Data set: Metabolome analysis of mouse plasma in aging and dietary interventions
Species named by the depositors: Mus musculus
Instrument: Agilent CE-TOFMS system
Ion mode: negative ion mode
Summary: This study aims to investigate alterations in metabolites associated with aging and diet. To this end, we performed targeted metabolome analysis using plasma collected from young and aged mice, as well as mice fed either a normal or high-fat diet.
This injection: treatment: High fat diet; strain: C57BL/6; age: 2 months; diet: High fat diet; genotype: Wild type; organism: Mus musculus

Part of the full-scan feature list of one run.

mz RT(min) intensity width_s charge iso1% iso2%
119.313 6.34 3.1e4 7 - - -
59.478 6.35 2.2e4 5 - - -
59.276 6.37 5.2e4 14 - - -
59.302 6.37 4.3e4 14 - - -
119.236 6.37 4.1e4 73 - - -
59.983 6.39 1.7e4 17 - - -
119.301 6.46 3.0e4 6 - - -
119.326 6.48 2.9e4 6 - - -
59.307 6.54 4.3e4 5 - - -
119.516 6.56 1.7e4 3 - - -
119.301 6.61 3.0e4 5 - - -
119.326 6.64 2.8e4 5 - - -
105.021 6.65 4.1e4 59 - - -
59.276 6.67 5.1e4 3 - - -
119.516 6.67 1.7e4 8 - - -
119.313 6.70 3.1e4 17 - - -
119.440 6.74 2.4e4 9 - - -
60.998 6.75 2.0e4 409 - - -
119.452 6.84 2.1e4 7 - - -
59.392 6.87 3.1e4 9 - - -
59.608 6.90 1.6e4 6 - - -
119.617 6.95 1.4e4 4 - - -
119.204 6.96 5.3e4 5 - - -
119.313 6.97 3.1e4 13 - - -
59.478 6.97 2.2e4 7 - - -
59.276 7.00 5.1e4 11 - - -
59.392 7.03 3.1e4 11 - - -
119.326 7.05 2.9e4 9 - - -
59.494 7.07 2.2e4 10 - - -
105.021 7.09 4.0e4 35 - - -
59.536 7.09 1.8e4 5 - - -
119.301 7.14 3.0e4 9 - - -
119.452 7.14 2.1e4 7 - - -
59.648 7.20 1.5e4 6 - - -
119.236 7.25 4.1e4 51 - - -
119.326 7.34 2.7e4 8 - - -
59.540 7.40 2.2e4 9 - - -
59.478 7.53 2.3e4 5 - - -
59.983 7.53 1.5e4 4 - - -
59.451 7.55 2.5e4 9 - - -
